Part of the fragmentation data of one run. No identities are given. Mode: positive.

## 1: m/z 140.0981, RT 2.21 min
70.000   13
83.078   2
84.034   12
94.063   17
97.010   5
98.112   9
110.014   5
111.116   28
112.017   100
113.076   3
121.082   3
122.011   8

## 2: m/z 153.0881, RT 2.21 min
69.981   43
82.024   26
83.044   2
84.010   65
85.033   6
95.131   3
97.030   21
98.014   3
107.080   4
108.092   3
110.034   4
111.133   6
123.044   6
124.024   20
125.166   100
126.150   7
134.066   9
135.035   18
136.081   10

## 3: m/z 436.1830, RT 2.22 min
273.044   9
275.095   2
292.174   15
293.208   3
309.134   2
321.069   3
339.033   2
346.218   2
365.134   2
370.170   100
371.093   25
372.145   3
374.123   2
375.111   2
376.131   3
377.204   2
382.175   8
383.116   2
387.142   2
388.081   3
389.143   9
390.157   5
391.227   7
392.108   2
400.210   53
401.151   16
407.179   5
408.157   5
409.142   3
417.146   24
418.168   72
419.103   35
419.893   4

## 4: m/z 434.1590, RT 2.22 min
225.093   3
254.162   4
270.060   9
271.029   6
272.088   10
272.982   7
288.102   9
290.093   6
291.156   4
309.254   4
314.076   4
319.151   7
320.170   4
344.136   6
350.137   6
353.086   3
354.856   3
357.110   6
360.070   3
363.196   6
368.148   22
369.132   7
371.223   5
380.135   5
386.051   12
387.344   3
388.299   5
389.144   6
390.103   6
398.121   27
399.119   12
406.082   5
407.106   7
416.163   100
417.199   43
418.117   5

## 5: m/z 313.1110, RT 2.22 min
169.065   9
184.010   7
186.187   7
197.018   10
199.138   16
208.084   8
210.065   8
222.056   8
223.087   7
224.075   14
237.075   7
246.098   8
248.132   11
249.081   7
250.046   8
252.073   12
253.096   10
254.064   7
264.097   14
265.102   74
266.098   31
267.091   22
268.119   26
269.052   14
270.144   13
276.128   7
277.065   19
278.107   15
282.100   9
283.068   14
284.132   18
285.063   25
286.062   19
294.095   82
295.074   100
296.070   68

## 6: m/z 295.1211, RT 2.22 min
96.888   3
138.076   3
145.978   3
164.065   4
165.926   4
186.957   3
192.108   59
193.127   3
197.102   7
199.143   6
205.191   8
206.107   4
209.058   2
212.096   3
220.013   26
221.005   6
229.935   3
231.167   5
232.114   6
233.990   5
234.943   7
236.067   4
248.056   11
249.082   23
250.017   7
251.220   6
259.310   3
260.075   4
265.056   5
266.064   3
267.129   35
268.181   7
276.035   14
277.084   100
278.026   15
281.274   4

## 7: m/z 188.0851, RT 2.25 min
72.007   4
74.051   9
95.040   6
97.983   18
98.997   6
103.994   6
115.025   5
116.004   9
121.897   13
127.096   7
128.088   18
132.056   4
133.087   9
142.048   7
143.062   3
144.051   13
145.904   17
147.973   7
151.063   4
155.909   4
157.200   7
158.201   15
160.066   100
161.145   15
169.071   10
170.057   62
170.947   10

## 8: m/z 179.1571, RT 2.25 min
70.039   100
82.064   35
94.007   2
95.999   4
112.876   3
122.147   9
135.148   7
135.999   4
137.069   7
143.911   3
148.922   3
151.010   43
152.047   11
160.053   7
161.074   16
162.211   7

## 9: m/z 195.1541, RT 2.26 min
70.040   12
97.086   9
98.089   17
125.104   25
166.064   49
167.103   100
168.134   10
177.034   2

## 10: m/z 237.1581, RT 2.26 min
112.098   3
140.140   3
165.998   3
176.156   2
190.015   4
193.176   2
194.139   100
195.083   27
208.114   4
209.169   19
210.138   3
218.074   5
219.005   3
220.125   7

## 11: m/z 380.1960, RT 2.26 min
167.143   7
188.106   7
194.187   5
195.123   79
196.059   13
212.196   3
222.086   4
237.180   7
238.104   6
256.094   3
261.186   3
289.198   6
290.181   22
291.083   8
292.195   8
306.174   100
307.172   22
308.163   4
311.142   2
315.211   4
316.234   3
320.189   26
321.179   8
332.126   13
333.048   8
335.093   3
336.044   2
344.198   35
345.160   18
350.245   15
351.313   5
352.160   3
353.167   7
361.178   8
362.174   53
363.147   22

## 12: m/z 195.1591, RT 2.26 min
69.968   8
97.124   3
98.052   15
125.151   20
166.073   10
167.092   100
168.043   14

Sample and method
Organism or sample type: Trichophyton erinacei
Instrument: Orbitrap Fusion
Extract: HP-20 resin, acetone eluate
Material: culture broth extract
Strain: IMI 101051
Medium: Sabouraud dextrose broth
Dataset: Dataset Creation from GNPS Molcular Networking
